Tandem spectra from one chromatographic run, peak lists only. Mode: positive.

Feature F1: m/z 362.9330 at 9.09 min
mz: 226.9516, 158.9661, 90.9753, 159.9654, 361.1822, 361.3238, 182.8992, 221.9842, 197.9713, 232.0667, 228.9950, 361.2149, 340.0721, 353.8207, 227.1406, 362.9304
Abundance: 100, 50, 23, 20, 13, 12, 11, 11, 10, 10, 9, 7, 5, 5, 4, 4

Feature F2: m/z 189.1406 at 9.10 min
mz: 189.1398, 149.1162, 124.9920
Abundance: 100, 21, 19

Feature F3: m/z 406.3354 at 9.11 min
mz: 406.3294, 360.3238, 361.3232, 185.1370, 97.0976, 150.1283, 362.3387, 200.9617, 226.9424, 365.3720, 360.9536, 356.0324, 356.9417, 361.1502, 351.1487, 360.6927, 361.0255, 361.3583
Abundance: 100, 33, 16, 14, 12, 9, 9, 8, 8, 6, 6, 5, 4, 4, 4, 3, 3, 3

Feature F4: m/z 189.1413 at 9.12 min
mz: 189.1410, 149.1189, 135.1286, 147.9296
Abundance: 100, 22, 11, 8

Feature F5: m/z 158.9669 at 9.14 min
mz: 90.9771, 158.9647, 145.9789, 91.8901, 90.9539, 91.9550
Abundance: 100, 46, 13, 11, 11, 4

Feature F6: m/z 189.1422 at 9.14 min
mz: 189.1388, 149.9359, 147.9303, 150.1211, 149.1169, 184.0853
Abundance: 100, 16, 16, 14, 13, 2

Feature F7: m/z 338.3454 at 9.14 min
mz: 338.3456, 151.1274, 257.0741, 269.9538, 150.1260, 264.2715, 128.1061, 273.1777, 252.8698, 322.3156, 121.1088, 321.2660, 322.3406, 111.1154, 240.2335, 151.0149, 312.0126
Abundance: 100, 32, 25, 24, 21, 20, 19, 16, 15, 15, 14, 14, 13, 13, 6, 4, 2

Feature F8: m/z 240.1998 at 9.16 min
mz: 240.1961, 200.1247, 174.9373, 133.0821, 158.9701, 181.1805, 181.1625
Abundance: 100, 13, 13, 12, 12, 10, 9

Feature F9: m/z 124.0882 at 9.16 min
mz: 124.0875, 121.9666, 82.0263, 105.9489
Abundance: 100, 17, 16, 10

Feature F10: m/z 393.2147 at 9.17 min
mz: 393.2100, 375.1757, 391.1706, 191.0077, 129.9872, 226.9706, 85.0659, 158.9614, 149.0209, 226.9510, 391.2218, 348.2868, 387.7027
Abundance: 100, 15, 15, 15, 14, 13, 13, 12, 11, 11, 10, 9, 5

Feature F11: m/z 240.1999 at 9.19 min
mz: 181.1601, 133.0867, 125.0955, 153.1625, 111.0818, 112.1204, 113.0983, 90.9766, 152.0978
Abundance: 100, 69, 65, 54, 49, 47, 46, 42, 38

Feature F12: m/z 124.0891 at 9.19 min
mz: 124.0883, 105.9541, 82.0281, 106.9551
Abundance: 100, 33, 15, 12

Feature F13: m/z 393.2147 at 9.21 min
mz: 393.2113, 255.2238, 359.3868, 137.1305, 158.9653, 111.1197, 265.9698, 335.2050, 349.3244, 226.9519, 391.1673, 282.1817, 200.9564, 377.1796, 337.1500, 350.3331, 365.8674
Abundance: 100, 12, 11, 11, 11, 10, 10, 10, 9, 8, 7, 7, 7, 7, 5, 5, 5

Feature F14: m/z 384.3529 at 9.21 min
mz: 338.3420, 111.1155, 303.3175, 154.1198, 135.1243, 143.1259, 339.3424, 216.9253, 128.1086, 367.3192, 340.3367, 168.1812, 322.3124, 240.2307, 206.8990, 249.9071, 349.2909, 236.2068
Abundance: 100, 30, 30, 29, 28, 28, 28, 25, 24, 23, 23, 21, 21, 20, 20, 19, 19, 18

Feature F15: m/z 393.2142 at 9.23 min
mz: 393.2142, 302.2543, 109.1003, 348.2919, 129.9895, 184.8883, 229.1879, 149.0284, 150.1310, 226.9608, 189.0244, 281.1695, 242.8473, 391.3482, 259.9670, 352.8931, 391.2104, 257.2339
Abundance: 100, 19, 19, 17, 16, 16, 15, 15, 15, 15, 15, 14, 14, 14, 11, 11, 9, 9

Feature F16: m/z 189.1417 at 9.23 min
mz: 189.1389, 149.9299, 84.8862, 149.1232, 131.9642, 129.9986, 162.1046, 106.9058, 147.9468
Abundance: 100, 48, 36, 31, 26, 23, 21, 20, 10

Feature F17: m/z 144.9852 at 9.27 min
mz: 144.9841, 121.9677, 131.9636, 103.9565, 133.9615, 123.9655
Abundance: 100, 85, 24, 20, 3, 2

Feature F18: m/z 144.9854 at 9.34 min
mz: 144.9834, 121.9673, 131.9630, 103.9560, 133.9603, 105.9550, 122.9728, 123.9631
Abundance: 100, 65, 20, 17, 2, 2, 1, 1

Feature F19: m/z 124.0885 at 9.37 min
mz: 124.0884, 105.9519
Abundance: 100, 14

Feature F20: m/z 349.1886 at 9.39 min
mz: 121.1152, 97.1035, 335.8204, 303.3065, 120.8394, 347.1769, 226.2174, 347.2029, 304.2569, 345.8803, 321.3192, 346.8210, 109.1001, 277.2582, 330.2093, 273.1117, 251.2423, 161.1277
Abundance: 100, 92, 92, 79, 73, 68, 64, 63, 62, 62, 55, 53, 48, 47, 42, 38, 29, 27

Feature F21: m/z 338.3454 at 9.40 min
mz: 226.2114, 133.9790, 200.9460, 224.8903, 298.2913, 121.0999, 85.1063, 297.3262, 270.9780, 321.3121, 299.1581, 226.9514, 134.9968, 170.1506, 254.9499, 303.3030
Abundance: 100, 92, 89, 83, 83, 79, 73, 70, 61, 61, 53, 50, 44, 42, 35, 32

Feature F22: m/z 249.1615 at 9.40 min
mz: 249.1597, 209.1691, 232.1679, 112.9014, 233.1210
Abundance: 100, 20, 15, 14, 13

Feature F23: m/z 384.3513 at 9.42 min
mz: 338.3413, 254.2548, 338.3758, 121.1045, 111.0798, 90.9748, 156.1374, 341.3579, 321.3161, 175.9576, 343.2284, 268.2758, 97.1056, 137.1374, 107.0869, 367.2846, 305.3031, 209.1866
Abundance: 100, 73, 50, 48, 42, 39, 37, 37, 36, 35, 35, 34, 33, 31, 30, 27, 27, 26

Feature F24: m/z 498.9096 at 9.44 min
mz: 226.9515, 158.9652, 90.9757, 362.9230, 454.1816, 496.8131, 476.3958, 159.9664, 320.8837, 227.9561, 343.1869, 433.3384, 455.3784, 434.8892, 434.9515, 497.2990, 233.1116, 252.8724
Abundance: 100, 99, 29, 26, 20, 19, 19, 18, 17, 17, 16, 16, 15, 15, 14, 14, 14, 14

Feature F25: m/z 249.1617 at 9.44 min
mz: 173.0128
Abundance: 100

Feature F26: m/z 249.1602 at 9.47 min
mz: 249.1587, 189.1280, 193.7734
Abundance: 100, 10, 2

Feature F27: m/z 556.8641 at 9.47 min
mz: 226.9555, 158.9656, 420.8870, 354.8877, 352.9033, 216.9223, 362.9373, 298.9214, 87.0450, 444.3995, 553.8522, 395.3655, 536.4047, 555.3145, 421.9048, 487.7527, 555.3467, 149.0183
Abundance: 100, 54, 40, 39, 38, 37, 35, 30, 28, 28, 28, 27, 27, 26, 25, 25, 25, 24

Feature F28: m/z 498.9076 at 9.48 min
mz: 158.9663, 226.9520, 90.9795, 362.9295, 226.9858, 496.3051, 401.1335, 436.9561, 295.9456, 463.3609, 495.8441, 497.3120, 163.9419, 430.9205, 235.0765, 294.9354, 319.2720, 150.1214
Abundance: 100, 100, 62, 49, 28, 25, 25, 21, 19, 19, 19, 19, 18, 18, 17, 16, 16, 16

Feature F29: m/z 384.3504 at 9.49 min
mz: 339.3457, 338.3392, 382.3367, 343.1403, 123.1235, 97.1037, 321.3200, 349.2836, 167.1478, 381.9294, 382.4313, 382.3028, 344.1290, 314.8388, 341.1450, 304.2959, 218.9173, 111.0757
Abundance: 100, 89, 69, 66, 47, 45, 44, 44, 43, 42, 41, 33, 32, 31, 29, 27, 26, 26

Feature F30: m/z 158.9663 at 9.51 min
mz: 90.9770, 135.9806, 91.9821, 102.0888, 102.1049, 146.0843, 91.1156
Abundance: 100, 20, 17, 12, 11, 10, 4

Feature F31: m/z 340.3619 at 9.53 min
mz: 340.3599, 338.3441, 322.2557, 296.3192, 325.3714, 240.2711, 312.3194, 205.0741, 256.2649, 304.3101, 242.2495, 125.1281, 338.2733, 135.1152, 94.0434, 233.8548
Abundance: 100, 28, 14, 11, 11, 11, 11, 10, 10, 10, 9, 8, 8, 5, 1, 1

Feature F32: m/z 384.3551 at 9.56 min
mz: 338.3434, 95.0902, 111.1134, 228.2337, 343.1288, 382.3413, 303.3008, 125.1300, 341.3579, 339.3539, 148.9627, 322.3281, 177.1582, 379.1957, 365.3154, 184.1664, 324.3269, 321.3161
Abundance: 100, 48, 40, 38, 35, 31, 30, 30, 30, 29, 28, 27, 26, 23, 23, 21, 21, 21

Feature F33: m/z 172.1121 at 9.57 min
mz: 129.9917, 172.1087, 90.9729
Abundance: 100, 76, 48

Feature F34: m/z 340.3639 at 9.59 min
mz: 340.3594, 338.3440, 137.1325, 270.9742, 212.2138, 198.1867, 284.1067, 275.1315, 268.2592, 338.1000, 324.1365, 288.0247
Abundance: 100, 43, 22, 22, 22, 21, 19, 19, 18, 18, 15, 2

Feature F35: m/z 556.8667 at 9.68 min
mz: 216.9285, 226.9528, 420.8842, 158.9645, 362.9343, 531.7008, 270.2843, 554.3729, 554.4390, 555.3391, 352.9079, 421.2574, 444.8957, 362.2408, 406.3396, 554.8233, 227.9572, 553.8815
Abundance: 100, 90, 80, 73, 64, 52, 48, 46, 45, 45, 44, 40, 40, 39, 38, 38, 36, 36

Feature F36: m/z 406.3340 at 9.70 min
mz: 406.3319, 361.3288, 193.1538, 129.9850, 158.9753, 321.3055, 360.2814, 360.3247, 373.2396, 374.3054, 192.9243, 404.3003, 403.7402, 90.9749, 339.0234, 403.2085, 367.9831
Abundance: 100, 14, 8, 8, 8, 8, 7, 7, 6, 6, 5, 5, 5, 5, 4, 4, 2

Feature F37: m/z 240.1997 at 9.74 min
mz: 240.1962, 216.0407, 144.1012, 163.1476, 137.1257, 89.0564, 132.9858, 123.1123, 152.1151, 218.0550, 170.1716
Abundance: 100, 16, 16, 15, 14, 13, 12, 11, 11, 9, 2

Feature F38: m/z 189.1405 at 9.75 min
mz: 147.9249, 149.1183, 93.0730, 150.1230, 174.1118, 175.1138
Abundance: 100, 84, 78, 78, 78, 49

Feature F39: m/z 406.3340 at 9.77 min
mz: 406.3301, 360.3246, 404.2390, 363.2367, 200.9811, 127.1077, 361.3227, 345.0476, 335.0436, 366.1517, 257.0225, 204.0540, 362.3459, 402.2249, 361.0363, 145.9968, 216.8542
Abundance: 100, 15, 12, 10, 9, 9, 8, 7, 7, 7, 7, 6, 5, 5, 3, 1, 1

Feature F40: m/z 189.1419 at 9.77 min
mz: 149.1591, 173.1149, 160.1136, 106.9096, 149.1171
Abundance: 100, 97, 82, 67, 65

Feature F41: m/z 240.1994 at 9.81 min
mz: 240.1984, 208.7665, 158.9601, 170.9721, 181.1618, 132.9858, 226.0441, 137.1327
Abundance: 100, 26, 19, 17, 16, 15, 13, 9

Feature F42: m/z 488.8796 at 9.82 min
mz: 226.9496, 216.9234, 158.9631, 230.9337, 218.9168, 90.9745, 162.9494, 319.0617, 352.8826, 362.9379, 487.3594, 299.9230, 486.3743, 440.3441, 371.1736, 350.2694, 298.9106, 420.8855
Abundance: 100, 47, 35, 31, 29, 28, 27, 27, 23, 23, 22, 21, 21, 19, 19, 18, 17, 17

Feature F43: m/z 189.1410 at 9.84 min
mz: 189.1403, 147.9318, 167.9438, 129.9850, 174.1251, 148.9337, 135.1058, 163.1097
Abundance: 100, 22, 15, 13, 12, 8, 6, 1

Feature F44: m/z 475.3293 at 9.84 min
mz: 475.3284, 406.3293, 149.0260, 473.3201, 472.9936, 338.9319, 200.9564, 473.7340, 158.9929, 326.9128, 360.3193, 268.9577, 456.8336, 295.8633, 380.2120, 434.3513, 433.3523, 407.1506
Abundance: 100, 17, 15, 14, 12, 12, 10, 9, 9, 9, 9, 9, 9, 9, 8, 8, 8, 7

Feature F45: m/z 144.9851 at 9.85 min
mz: 144.9836, 121.9675, 131.9631, 103.9557, 123.9648, 122.9677, 132.9642, 133.9581
Abundance: 100, 74, 26, 17, 3, 2, 2, 2

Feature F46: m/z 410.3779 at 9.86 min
mz: 410.3745, 349.3269, 377.3165, 95.0880, 367.3655, 338.3414, 376.3206, 97.1033, 150.1318, 349.3827, 350.3432, 175.1502, 252.2240, 210.1832, 245.2280, 314.2905, 339.3497, 394.3568
Abundance: 100, 28, 27, 26, 23, 19, 19, 17, 16, 16, 16, 15, 15, 14, 14, 14, 14, 14

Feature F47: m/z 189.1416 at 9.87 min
mz: 189.1392, 149.1194, 147.9390, 108.9025, 148.9380, 160.1161, 168.7902, 118.9521, 167.9380, 85.8864
Abundance: 100, 18, 11, 10, 10, 9, 8, 8, 7, 2

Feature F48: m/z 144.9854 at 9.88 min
mz: 144.9838, 121.9673, 131.9622, 103.9564, 122.9669
Abundance: 100, 72, 17, 16, 2

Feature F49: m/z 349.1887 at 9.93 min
mz: 349.1845, 123.0840, 198.1847, 252.2381, 164.1462, 321.3278, 347.1414, 304.2612, 322.3274, 182.1469, 307.2580, 303.3113, 232.0658
Abundance: 100, 9, 9, 8, 7, 7, 7, 6, 6, 6, 6, 5, 2

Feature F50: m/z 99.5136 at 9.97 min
mz: 88.0043, 79.0013, 79.0171, 98.0083, 82.0264, 84.9614, 97.0101, 88.0249, 76.9295, 80.0289, 79.0438
Abundance: 100, 79, 72, 56, 35, 31, 29, 28, 20, 19, 14

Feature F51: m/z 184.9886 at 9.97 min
mz: 117.9809, 161.9722, 143.9961, 127.9737, 143.9603, 99.9694, 139.9878, 179.9825, 125.9884, 101.9498, 98.9596, 145.9560, 167.0155, 84.9605, 97.9921, 172.0016, 96.9664, 144.9243
Abundance: 100, 83, 68, 59, 59, 49, 44, 43, 34, 31, 29, 29, 28, 27, 23, 21, 20, 18

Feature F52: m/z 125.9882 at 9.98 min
mz: 84.9606, 102.9697, 125.9863, 116.9699, 114.0209, 81.0165, 85.9014, 115.9651, 85.9678, 85.0586
Abundance: 100, 20, 18, 16, 11, 9, 9, 7, 7, 3

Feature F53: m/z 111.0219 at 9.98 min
mz: 100.0150, 88.0240, 88.0057, 100.0311, 97.0100, 87.0049, 97.0306, 111.0197, 98.0118, 99.0145, 79.0155, 89.0282, 91.0088, 99.8740, 106.0166, 102.0282, 96.0123, 109.0187
Abundance: 100, 96, 86, 81, 74, 69, 68, 55, 54, 52, 52, 37, 30, 30, 30, 29, 29, 28

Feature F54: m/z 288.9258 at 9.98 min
mz: 220.9355, 90.9757, 283.9158, 288.9224, 90.9919, 240.9095, 270.9586, 219.8957, 260.8436, 198.9469, 254.9375, 220.9061, 247.9005, 178.8868, 174.9163, 221.9426, 199.9475, 201.1142
Abundance: 100, 57, 55, 54, 36, 32, 30, 28, 28, 27, 27, 27, 26, 26, 25, 24, 23, 23

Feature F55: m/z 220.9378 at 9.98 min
mz: 90.9780, 84.9595, 80.9484, 155.9385, 105.0801, 198.9357, 190.9528, 123.0085, 146.9052, 162.0133, 209.9674, 188.9586, 216.9749, 154.0876, 209.0628, 210.9403, 151.1201, 194.0038
Abundance: 100, 25, 22, 22, 20, 20, 18, 17, 17, 17, 17, 16, 16, 15, 9, 9, 3, 3

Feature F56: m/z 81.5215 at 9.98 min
mz: 79.0177, 80.0164, 78.9960
Abundance: 100, 18, 9

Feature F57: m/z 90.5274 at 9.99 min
mz: 88.0232, 79.0185, 87.0064, 89.0018, 88.0748, 79.9932, 84.0045, 87.9087
Abundance: 100, 54, 10, 6, 4, 4, 3, 3

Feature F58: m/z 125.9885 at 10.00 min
mz: 84.9603, 125.9862, 102.9704, 110.0062, 88.9530, 116.9725, 120.9838, 107.9514, 85.0016, 85.0255
Abundance: 100, 24, 12, 10, 9, 8, 7, 4, 3, 2

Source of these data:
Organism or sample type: Homo sapiens
Mass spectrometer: maXis
Time: 4 months after first collection (Time2)
Extract: ethanol-water (1:1)
Method: maXis Impact, ESI positive
Material: phone surface swab
Dataset: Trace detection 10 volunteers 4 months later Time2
